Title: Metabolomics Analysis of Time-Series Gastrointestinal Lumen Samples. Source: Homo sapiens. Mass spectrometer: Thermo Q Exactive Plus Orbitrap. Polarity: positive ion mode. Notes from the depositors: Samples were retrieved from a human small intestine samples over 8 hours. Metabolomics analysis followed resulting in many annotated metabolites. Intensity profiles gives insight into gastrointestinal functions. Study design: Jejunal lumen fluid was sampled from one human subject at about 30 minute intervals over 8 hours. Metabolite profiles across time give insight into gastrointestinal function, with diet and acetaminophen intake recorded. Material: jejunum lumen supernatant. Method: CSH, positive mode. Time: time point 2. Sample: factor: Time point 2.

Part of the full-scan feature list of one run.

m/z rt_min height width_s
214.113 0.03 1.2e5 8
214.029 0.05 2.8e5 8
214.036 0.07 3.5e5 5
158.035 0.13 7.8e4 5
214.146 0.16 4.5e5 6
198.177 0.16 2.0e5 7
215.106 0.17 9.3e4 3
139.123 0.22 4.3e5 11
214.150 0.23 4.0e5 12
139.123 0.25 4.2e5 2
198.197 0.25 1.0e5 14
196.220 0.26 9.1e4 30
214.064 0.30 1.0e5 9
196.122 0.31 8.0e4 7
196.222 0.31 8.0e4 5
158.030 0.32 1.9e5 2
196.184 0.33 7.7e4 2
125.987 0.35 2.1e5 5
196.162 0.37 1.2e5 22
141.139 0.37 1.2e5 7
225.210 0.37 1.2e5 2
214.036 0.38 3.1e5 9
436.344 0.38 1.9e5 3
343.333 0.38 1.4e5 3
301.148 0.38 7.8e4 3
355.103 0.39 3.9e5 2
144.066 0.39 3.7e5 2
223.093 0.39 3.3e5 2
177.055 0.39 2.3e5 2
460.271 0.39 2.2e5 7
465.239 0.39 1.1e5 2
341.318 0.39 9.8e4 2
276.200 0.39 9.7e4 4
133.072 0.39 9.5e4 2
210.059 0.39 9.1e4 11
325.114 0.39 8.3e4 2
392.223 0.40 4.3e5 2
275.086 0.40 3.8e5 2
163.039 0.40 3.7e5 2
350.255 0.40 3.2e5 3
297.155 0.40 2.8e5 2
414.204 0.40 2.7e5 2
180.087 0.40 2.5e5 2
182.082 0.40 2.0e5 2
369.119 0.40 2.0e5 2
188.071 0.40 1.9e5 5
296.260 0.40 1.7e5 7
357.178 0.40 1.7e5 2
367.130 0.40 1.7e5 2
215.076 0.40 1.4e5 2
263.140 0.40 1.4e5 2
426.207 0.40 1.4e5 2
530.332 0.40 1.4e5 2
316.188 0.40 1.3e5 4
280.264 0.40 1.3e5 5
302.141 0.40 1.2e5 3
378.207 0.40 1.1e5 2
198.098 0.40 9.7e4 2
137.046 0.40 8.6e4 3
164.092 0.40 8.0e4 1
432.239 0.40 7.9e4 3
215.064 0.40 4.8e5 2
381.081 0.40 4.2e5 2
204.124 0.40 4.0e5 2
352.234 0.40 3.0e5 2
323.170 0.40 2.6e5 2
150.113 0.40 2.6e5 2
139.051 0.40 2.4e5 1
166.108 0.40 2.1e5 2
320.257 0.40 2.0e5 3
227.087 0.40 2.0e5 2
371.180 0.40 1.5e5 4
332.219 0.40 1.5e5 2
413.268 0.40 1.5e5 3
296.170 0.40 1.3e5 1
399.068 0.40 1.3e5 3
413.085 0.40 1.2e5 2
246.244 0.40 1.2e5 5
302.306 0.40 1.2e5 3
447.262 0.40 1.1e5 1
432.282 0.40 1.0e5 2
263.111 0.40 1.0e5 2
275.278 0.40 1.0e5 4
476.308 0.40 9.7e4 2
366.204 0.40 9.5e4 2
318.204 0.40 8.4e4 1
295.166 0.40 7.8e4 2
214.118 0.40 7.7e4 9
267.112 0.41 4.1e5 3
121.040 0.41 3.3e5 2
132.102 0.41 2.9e5 3
240.181 0.41 2.8e5 6
134.118 0.41 2.7e5 2
344.229 0.41 2.5e5 2
267.133 0.41 2.4e5 3
212.150 0.41 2.1e5 4
300.203 0.41 2.0e5 4
213.125 0.41 1.9e5 2
162.113 0.41 1.6e5 2
158.155 0.41 1.5e5 3
226.143 0.41 1.5e5 4
283.176 0.41 1.5e5 2
252.159 0.41 1.5e5 1
388.255 0.41 1.4e5 3
199.108 0.41 1.3e5 3
200.129 0.41 1.1e5 4
241.155 0.41 1.1e5 1
144.102 0.41 1.1e5 2
128.107 0.41 9.4e4 3
221.044 0.41 7.4e4 4
123.056 0.42 3.9e5 3
179.119 0.42 3.8e5 2
168.124 0.42 3.8e5 3
185.129 0.42 3.1e5 4
196.156 0.42 3.1e5 4
256.176 0.42 2.0e5 4
210.150 0.42 1.9e5 4
192.160 0.42 1.7e5 2
184.134 0.42 1.6e5 4
152.071 0.42 1.5e5 5
153.066 0.42 1.2e5 3
166.123 0.42 1.1e5 3
224.129 0.42 1.1e5 3
146.118 0.42 1.0e5 2
240.161 0.42 1.0e5 3
196.134 0.42 9.1e4 4
136.062 0.42 9.0e4 3
133.086 0.42 7.7e4 2
181.073 0.43 4.3e5 4
156.139 0.43 1.8e5 2
132.081 0.43 1.4e5 2
144.139 0.43 1.2e5 5
240.197 0.43 9.5e4 4
230.066 0.43 8.6e4 2
174.150 0.44 2.9e5 3
166.087 0.44 2.9e5 5
155.155 0.44 2.4e5 3
190.145 0.44 8.3e4 4
331.188 0.44 4.7e5 2
378.240 0.44 4.7e5 2
203.140 0.44 4.1e5 3
299.127 0.44 4.0e5 2
344.256 0.44 3.7e5 2
352.234 0.44 3.4e5 3
272.234 0.44 2.8e5 2
146.154 0.44 2.7e5 3
210.111 0.44 2.4e5 3
332.225 0.44 2.2e5 2
215.126 0.44 2.2e5 2
238.202 0.44 2.0e5 2
358.163 0.44 1.9e5 3
138.092 0.44 1.9e5 5
304.177 0.44 1.8e5 3
249.159 0.44 1.8e5 3
324.227 0.44 1.7e5 3
128.144 0.44 1.7e5 3
225.111 0.44 1.7e5 3
197.129 0.44 1.6e5 4
154.123 0.44 1.6e5 4
210.171 0.44 1.6e5 2
328.297 0.44 1.6e5 2
168.139 0.44 1.6e5 3
142.123 0.44 1.5e5 5
215.140 0.44 1.5e5 4
228.160 0.44 1.4e5 5
367.130 0.44 1.3e5 2
158.118 0.44 1.3e5 4
150.056 0.44 1.3e5 4
170.155 0.44 1.3e5 3
188.165 0.44 1.2e5 3
657.306 0.44 1.2e5 2
348.276 0.44 1.1e5 2
220.098 0.44 1.1e5 4
374.230 0.44 1.1e5 3
218.140 0.44 1.1e5 3
156.103 0.44 1.1e5 5
199.181 0.44 1.1e5 4
316.261 0.44 1.0e5 3
258.208 0.44 1.0e5 3
351.135 0.44 1.0e5 2
199.145 0.44 9.9e4 3
285.182 0.44 9.3e4 2
228.173 0.44 9.1e4 2
192.103 0.44 8.6e4 4
180.139 0.44 8.5e4 2
183.113 0.44 8.2e4 3
242.140 0.44 8.1e4 3
209.139 0.44 8.1e4 2
318.183 0.44 7.8e4 3
194.082 0.44 7.4e4 2
211.145 0.45 4.9e5 3
186.149 0.45 4.4e5 3
188.129 0.45 3.7e5 3
408.250 0.45 3.7e5 4
274.213 0.45 3.7e5 3
288.182 0.45 3.5e5 4
316.224 0.45 3.4e5 4
133.102 0.45 3.2e5 3
214.144 0.45 2.9e5 6
233.187 0.45 2.9e5 3
